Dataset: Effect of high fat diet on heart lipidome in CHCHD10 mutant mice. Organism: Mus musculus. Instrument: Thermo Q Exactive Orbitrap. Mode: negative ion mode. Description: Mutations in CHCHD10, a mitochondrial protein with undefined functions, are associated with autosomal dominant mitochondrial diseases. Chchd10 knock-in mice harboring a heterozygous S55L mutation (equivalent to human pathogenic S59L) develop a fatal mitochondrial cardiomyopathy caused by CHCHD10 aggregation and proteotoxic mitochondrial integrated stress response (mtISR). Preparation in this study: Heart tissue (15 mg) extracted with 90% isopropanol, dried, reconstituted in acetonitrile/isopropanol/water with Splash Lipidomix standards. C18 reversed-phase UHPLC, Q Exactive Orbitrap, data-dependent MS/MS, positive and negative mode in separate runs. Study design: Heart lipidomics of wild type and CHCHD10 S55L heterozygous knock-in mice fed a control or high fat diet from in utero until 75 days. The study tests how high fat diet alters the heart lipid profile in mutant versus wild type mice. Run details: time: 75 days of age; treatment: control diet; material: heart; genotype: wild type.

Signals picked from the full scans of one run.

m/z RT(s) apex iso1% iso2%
1556.106 1087 9.6e5 103 48
836.581 1088 5.3e6 51 -
752.523 1088 2.5e6 51 14
790.503 1088 1.2e6 58 -
722.513 1089 5.8e7 44 11
814.597 1089 7.8e5 52 -
838.559 1090 7.8e6 51 14
846.547 1090 1.7e6 50 12
1456.074 1090 1.0e6 82 43
894.586 1090 6.1e5 - -
760.529 1091 2.0e6 47 -
768.531 1091 1.0e6 32 46
816.516 1091 7.0e5 45 -
778.561 1092 8.6e7 47 12
1482.090 1092 1.6e6 98 46
795.550 1092 1.4e6 - -
1512.121 1092 1.0e6 99 48
718.538 1092 8.7e5 42 -
748.529 1094 3.9e7 48 13
1538.135 1094 3.1e6 98 48
863.565 1094 1.5e6 52 18
821.566 1095 1.6e6 52 16
1508.104 1095 1.4e6 91 54
592.529 1096 3.7e6 38 7
744.554 1096 2.6e6 37 14
1253.052 1096 6.7e5 80 40
804.576 1097 2.3e8 47 13
1564.152 1097 4.8e6 99 49
872.562 1097 2.9e6 54 16
565.510 1097 2.4e6 35 32
794.547 1097 1.9e6 - -
643.526 1097 1.5e6 39 12
1535.180 1097 1.1e6 98 49
1279.068 1097 9.9e5 87 48
796.549 1097 8.5e5 50 -
1221.784 1097 6.7e5 78 28
201.147 1097 5.8e5 - -
575.538 1098 6.0e7 40 8
775.597 1098 2.6e7 49 12
774.544 1098 5.0e6 45 -
574.532 1098 3.6e6 - -
529.532 1098 2.1e6 31 10
1588.149 1098 9.2e5 101 94
553.495 1099 6.9e5 45 -
1585.195 1100 7.8e5 95 70
854.592 1102 3.1e8 52 15
844.563 1102 2.6e6 50 43
922.580 1103 3.6e6 47 15
871.581 1103 2.2e6 - -
794.573 1103 1.9e6 65 20
213.651 1103 7.5e5 - -
839.601 1104 7.9e5 - -
880.607 1105 2.2e7 54 16
1550.115 1106 2.4e6 88 45
1321.079 1106 1.6e6 81 33
889.582 1106 5.6e5 - -
816.555 1107 3.6e6 56 -
902.592 1107 6.6e5 56 -
801.612 1108 4.6e6 46 16
698.513 1110 4.5e6 44 9
791.128 1110 7.5e5 53 -
1547.152 1110 7.2e5 84 56
790.540 1111 7.1e8 51 14
760.529 1111 5.0e6 48 16
751.548 1111 9.2e5 30 -
789.969 1111 7.0e5 59 -
1582.084 1112 3.4e7 99 57
858.526 1112 6.6e6 51 14
853.535 1112 9.6e5 - -
818.561 1112 8.6e5 - -
814.559 1112 7.8e5 - -
874.500 1112 6.5e5 - -
1580.086 1112 6.2e5 112 -
788.546 1113 1.2e7 46 -
724.529 1114 3.3e6 41 12
1576.131 1116 6.0e6 96 53
775.550 1118 7.5e6 50 15
862.596 1118 4.7e6 59 -
838.597 1118 2.1e6 54 -
770.569 1118 1.4e6 44 -
830.592 1119 1.3e8 51 15
820.563 1120 1.5e6 56 40
898.579 1121 3.0e6 49 15
892.608 1122 3.0e6 61 17
847.582 1122 1.6e6 51 18
906.586 1123 8.1e5 60 18
1534.121 1123 7.3e5 99 50
748.529 1125 3.2e7 51 14
816.516 1125 9.1e5 61 17
778.536 1125 7.0e5 53 -
690.508 1126 1.3e6 39 10
774.544 1128 6.2e6 - -
1261.815 1128 7.0e5 72 30
716.524 1129 9.6e6 44 11
906.623 1130 4.3e6 55 14
1251.794 1130 1.3e6 80 32
801.566 1130 7.5e5 57 22
1552.131 1130 7.2e5 105 55
1183.720 1130 6.7e5 68 29
1556.066 1131 6.8e5 101 -
1484.069 1131 6.1e5 95 55
834.527 1133 5.5e6 54 15
864.612 1133 1.8e6 59 -
1558.083 1133 1.4e6 98 -
829.535 1133 1.0e6 - -
766.539 1134 3.9e8 48 13
1534.084 1134 1.5e7 99 49
1235.799 1134 3.0e6 77 31
736.530 1135 1.1e6 47 -
840.611 1135 1.1e6 62 19
870.578 1135 6.1e5 68 50
880.607 1136 7.2e7 55 17
792.553 1136 1.7e7 52 14
1560.094 1136 1.5e6 65 41
948.594 1137 1.2e6 55 22
777.610 1137 7.7e5 - -
820.590 1137 7.4e5 50 -
1578.146 1138 1.4e6 93 49
897.596 1138 6.4e5 55 -
856.607 1139 2.5e7 54 15
762.569 1139 1.7e6 46 -
818.593 1141 3.1e6 56 -
924.596 1141 9.4e5 59 16
788.581 1142 4.6e6 44 -
838.597 1143 2.0e6 52 -
1233.735 1145 7.9e6 74 32
789.613 1145 3.7e6 47 14
868.607 1145 2.3e6 50 14
810.527 1148 1.6e6 46 12
742.540 1149 5.0e7 45 12
800.560 1149 6.6e6 50 -
582.510 1151 2.1e7 40 9
599.501 1151 7.5e6 38 7
780.554 1151 2.2e6 43 14
572.482 1151 1.5e6 40 28
536.503 1151 7.2e5 32 -
774.545 1152 3.2e8 50 14
750.545 1152 2.0e7 46 -
1550.095 1152 1.1e7 98 60
842.532 1152 6.1e6 49 15
790.595 1152 4.9e6 53 12
804.551 1152 4.8e6 41 13
1518.089 1152 3.1e6 101 44
764.582 1152 2.8e6 59 8
815.629 1152 2.0e6 45 11
1526.094 1152 1.3e6 106 58
837.540 1152 1.1e6 43 -
1542.089 1152 1.0e6 85 63
1312.056 1152 9.5e5 85 40
650.498 1152 9.0e5 39 7
1566.088 1152 7.3e5 83 -
1572.074 1153 6.0e5 109 63
859.522 1157 5.8e5 50 -
840.613 1158 1.2e6 46 16
625.516 1159 3.1e6 43 11
844.608 1159 1.2e6 49 13
598.498 1159 6.7e5 - -
882.623 1160 2.2e7 53 17
608.526 1160 6.1e6 40 7
1568.104 1160 1.6e6 84 -
1209.734 1160 1.5e6 66 -
906.624 1160 1.5e6 59 -
950.609 1160 7.0e5 59 19
1159.720 1161 3.0e6 66 26
818.570 1161 2.0e6 54 18
804.579 1161 7.4e5 66 -
856.607 1164 5.0e6 47 -
1570.115 1164 9.2e5 64 37
792.555 1165 1.9e8 50 14
860.543 1165 5.1e6 55 15
1586.115 1165 4.2e6 99 54
855.551 1167 8.7e5 - -
877.530 1167 5.8e5 49 13
1562.112 1167 5.7e5 90 42
768.555 1168 9.8e6 49 14
1249.815 1168 1.2e6 70 34
1207.716 1172 1.6e6 74 -
674.513 1172 1.0e6 38 11
1544.105 1172 6.8e5 81 48
1185.735 1173 5.1e7 70 28
780.555 1173 2.6e6 53 13
816.612 1173 6.1e5 52 8
750.545 1174 5.8e7 47 13
700.529 1174 6.9e6 40 -
818.532 1174 1.4e6 57 18
962.679 1175 8.1e5 56 25
1502.095 1175 5.5e5 111 39
806.592 1176 2.1e7 48 13
777.564 1176 8.3e6 - -
1538.152 1176 1.5e6 109 46
832.608 1179 1.3e8 50 15
900.595 1179 3.6e6 49 16
849.597 1179 2.1e6 55 17
822.579 1179 1.6e6 67 51
1365.976 1179 5.7e5 36 18
772.585 1181 1.0e6 61 13
908.639 1182 6.1e5 70 18
803.629 1183 4.1e7 49 14
1591.236 1183 1.1e6 85 49
743.604 1183 8.2e5 55 15
